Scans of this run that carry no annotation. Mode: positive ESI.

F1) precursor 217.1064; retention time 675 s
86.9469 76
99.0436 74
113.9614 67
118.0651 58
123.1189 55
128.8962 60
133.9312 90
144.9789 46
166.0533 97
174.1833 69
185.0327 39
205.0131 83
217.1057 999

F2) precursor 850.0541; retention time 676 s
159.9859 62
170.9388 68
191.9929 61
212.9192 54
228.9142 62
236.9622 67
244.9206 121
245.9385 130
246.9210 68
247.0084 56
299.9228 62
304.9259 67
389.1311 61
535.2808 67
543.9601 76
563.9629 71
664.3566 58
675.9791 77
725.5851 59
730.8782 56
807.9994 999
808.9977 170

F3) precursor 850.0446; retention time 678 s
185.9492 84
243.9493 46
245.9387 188
258.9732 68
291.9116 46
348.9763 46
411.9157 49
445.4458 61
449.9547 47
451.9521 55
495.9639 49
551.3145 46
576.8391 48
583.9728 62
627.1527 46
675.9774 49
682.3571 64
695.9982 90
702.1058 61
808.0023 999
809.0037 282
850.0463 118

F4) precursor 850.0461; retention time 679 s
227.9331 33
245.9367 88
246.9145 44
317.9444 34
324.2958 44
370.8292 37
390.8796 37
409.9275 33
450.9380 35
481.9569 34
557.7995 37
576.7307 33
670.6778 33
675.9787 112
694.9905 37
706.9302 43
757.3600 52
808.0070 999
809.0010 104
809.9915 65
828.9786 33
850.0474 149

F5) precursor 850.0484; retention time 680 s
151.9890 48
185.1362 60
185.9500 49
188.9283 46
243.9321 55
245.9341 42
290.9818 44
323.9797 42
361.1349 49
429.9424 46
522.2360 44
528.8331 47
556.8781 73
574.5870 44
589.8816 46
621.7086 42
655.9603 42
676.0023 93
729.1503 47
808.0013 999
809.0150 112
850.0385 173

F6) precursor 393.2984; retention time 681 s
131.9798 83
132.9548 62
149.0233 248
188.9247 83
202.0809 75
205.0148 57
213.0550 61
241.8841 62
265.8441 61
293.0108 73
294.1663 92
301.2060 73
313.1657 68
319.1554 59
325.8495 71
343.7680 66
344.9644 57
347.1929 208
348.1966 66
375.1547 73
391.7657 62
393.2964 999

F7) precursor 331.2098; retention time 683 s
75.0247 77
109.1010 93
145.0637 110
151.9809 83
164.9593 93
173.1321 104
183.1703 85
190.8694 75
197.8911 80
199.0303 96
201.8895 69
209.1978 72
211.0600 107
215.1165 118
247.0868 83
271.2396 93
282.8526 72
290.9763 118
308.8092 91
315.1910 128
329.1908 80
331.2104 999

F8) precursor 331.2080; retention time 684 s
113.9486 50
125.0874 48
128.0845 113
131.9715 46
149.0332 46
149.1292 75
153.1373 82
181.0025 57
201.9901 48
208.8855 70
218.8233 60
226.8885 94
228.2016 51
246.9938 63
264.9083 57
272.9323 75
273.2018 75
278.0956 84
282.8058 53
296.0297 58
308.8952 57
331.2083 999

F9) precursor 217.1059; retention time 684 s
94.8966 91
126.9647 63
133.9269 113
151.9366 173
169.0862 91
178.9111 60
192.0910 113
192.9516 94
201.0175 107
201.2031 53
206.9944 53
217.1068 999

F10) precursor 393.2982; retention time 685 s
139.0363 149
149.0293 274
170.0068 141
199.1706 100
209.0116 133
223.0595 124
225.0196 104
226.8960 100
239.0876 129
243.1105 149
243.8660 112
287.8683 95
291.0660 83
301.0944 232
306.8700 182
329.1670 116
341.0162 153
347.1816 191
351.0245 95
370.1960 112
373.1970 104
393.2993 999

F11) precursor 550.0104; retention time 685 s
89.0584 116
113.9629 137
115.9578 260
133.0883 113
133.9699 999
135.9711 103
139.0204 124
150.8913 131
151.9861 152
152.9794 126
194.0519 121
257.9429 97
290.9233 97
321.9323 126
329.0066 129
360.9193 121
406.9501 116
482.4958 187
515.0720 105
527.0065 268
528.5239 103
537.9876 150

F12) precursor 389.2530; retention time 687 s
125.0949 77
147.0602 63
149.0237 84
168.0182 111
177.0550 58
198.9199 94
202.1004 65
225.0481 92
250.1636 77
270.9284 72
271.1680 60
271.8763 65
275.0015 123
321.0908 84
352.1302 84
362.1245 84
364.0603 87
370.2826 65
376.8342 60
387.1608 60
387.2517 229
389.2488 999

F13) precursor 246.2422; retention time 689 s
106.0845 108
124.0882 197
132.9944 100
135.0766 143
147.1195 127
148.0856 116
156.9887 108
164.1481 116
167.0260 69
169.0576 85
203.0036 197
204.9994 112
210.1537 100
216.9536 147
227.1828 100
228.1867 316
246.2398 999

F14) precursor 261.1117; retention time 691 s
97.0636 163
97.1097 57
101.0634 189
155.1060 136
158.8563 91
187.9449 182
195.0539 45
202.1110 106
216.0056 151
225.0652 110
227.0224 83
242.9159 144
243.1633 129
259.1158 197
261.1124 999

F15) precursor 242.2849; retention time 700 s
85.1016 137
183.0950 88
242.2824 999

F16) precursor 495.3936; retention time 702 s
98.9844 999
116.9923 103
237.1454 31
267.1783 131
435.3660 41
457.3538 97
493.2518 40

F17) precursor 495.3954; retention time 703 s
98.9841 999
116.9936 144
136.9382 46
267.1713 71
457.3429 153
462.3337 30

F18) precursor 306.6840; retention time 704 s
134.0624 117
140.1181 189
162.8968 211
179.0467 216
188.1192 144
188.9020 126
188.9254 999
193.9298 198
195.8763 126
206.9312 189
207.9407 153
210.9446 266
211.9404 450
213.9422 144
229.2415 189
238.9879 95
252.9967 117
297.0081 135
305.1524 522

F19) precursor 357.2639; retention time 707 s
81.0681 232
85.0442 517
95.0872 392
177.1611 517
224.1661 446
242.0720 767
259.2464 589
271.1573 999
276.2051 571
296.3056 767
312.2735 339
341.2541 428
355.2513 464

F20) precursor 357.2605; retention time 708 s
96.0155 117
124.1243 77
177.1597 84
209.1544 117
241.0503 87
286.0119 128
296.2983 98
299.2122 95
327.1964 120
333.0567 91
338.3474 80
351.3037 182
355.2865 175
357.2589 999

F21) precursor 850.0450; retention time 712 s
98.9840 142
125.0705 51
145.0986 49
185.9510 49
245.9320 105
261.2561 55
267.1693 52
276.9998 60
298.2858 78
299.2561 66
299.9299 73
311.2896 65
332.2320 54
521.0079 69
523.9504 63
531.3199 55
563.9668 52
675.9856 140
808.0011 999
809.0166 300
841.4989 50
850.0521 157

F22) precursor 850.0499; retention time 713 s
92.0561 44
133.0906 59
185.7841 42
234.9659 59
236.9606 43
245.9391 182
246.9172 59
254.9739 71
267.1821 51
299.2543 59
299.9299 46
413.2663 44
435.3508 90
451.9489 54
521.9444 50
533.8668 42
569.2897 45
675.9794 194
808.0001 999
809.0028 152
809.9753 43
850.0448 181

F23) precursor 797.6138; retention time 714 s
117.0920 39
175.1324 27
177.1133 22
227.1976 37
228.2057 32
255.2345 30
283.2666 29
284.2694 35
311.2948 23
312.2961 31
313.3189 23
331.1657 24
536.5375 23
538.5126 68
703.5050 25
747.5013 40
793.4928 65
794.4887 115
794.6516 25
795.5008 33
795.6318 70
797.6147 999

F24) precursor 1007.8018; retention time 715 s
283.2640 857
284.2667 179
311.2949 999
312.2982 276
313.3016 56
415.3426 30

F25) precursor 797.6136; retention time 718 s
81.0308 34
85.1003 30
99.0468 32
166.1266 33
184.0745 33
247.1747 29
362.0817 27
377.1735 29
457.3627 29
479.3232 28
490.3030 35
505.8954 32
525.0553 32
538.5227 87
539.5247 57
793.5024 34
793.6419 34
794.4993 61
794.6765 47
795.5248 52
795.6348 196
797.6170 999

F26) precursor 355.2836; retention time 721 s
131.0847 40
141.0049 51
145.1023 70
147.0886 113
152.1088 39
155.1127 61
177.1628 41
184.0775 47
194.0945 50
236.1451 37
237.9411 46
249.0571 47
250.8952 39
261.1100 36
293.1464 46
313.2902 33
330.8311 39
338.3487 57
349.3015 33
353.1961 124
353.2759 41
355.2802 999

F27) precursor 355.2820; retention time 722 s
83.0879 36
95.0916 54
117.0722 75
131.9751 112
158.9982 53
205.1230 47
215.1632 43
218.1974 47
247.1671 50
265.2267 39
265.2836 73
284.2973 33
291.1213 46
294.1773 40
299.1459 54
303.1862 74
320.0027 57
330.8290 52
337.2970 47
339.2386 45
352.8326 52
355.2840 999

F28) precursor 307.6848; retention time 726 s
176.9254 327
188.9255 432
190.9252 999
192.9217 471
208.9365 451
210.0958 317
210.9132 327
210.9364 759
210.9621 336
211.8906 423
211.9489 336
212.9615 413
213.9342 922
222.0667 279
224.9791 298
231.9488 903
233.9447 480
242.9737 365
243.0016 451
249.0691 423
254.0079 336
281.0666 461

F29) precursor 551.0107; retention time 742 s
115.9614 782
120.9675 180
133.9731 999
135.9685 184
151.9806 242
155.9855 224
186.9539 234
202.9613 184
247.9345 400
316.2038 177
386.9164 191
437.8697 267
441.4790 188
460.2542 198
472.9963 328
480.9937 375
482.4940 292
488.1890 206
526.9974 689
527.9884 451
528.4935 242
536.9980 718

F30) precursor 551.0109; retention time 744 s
95.0097 244
115.9623 610
117.9602 94
133.9716 999
167.9375 104
246.9213 125
247.9370 171
248.9192 97
321.9290 155
324.8482 128
415.8598 95
425.9843 94
453.9560 113
471.9929 161
480.9904 314
526.9983 170
527.9944 459
528.4844 137
528.9867 177
536.9977 361
537.9932 193
538.4921 110

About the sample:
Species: Homo sapiens
MS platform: maXis
Extract: 90% ethanol
Material: feces (swab extract)
Title: AMG 500 09202016
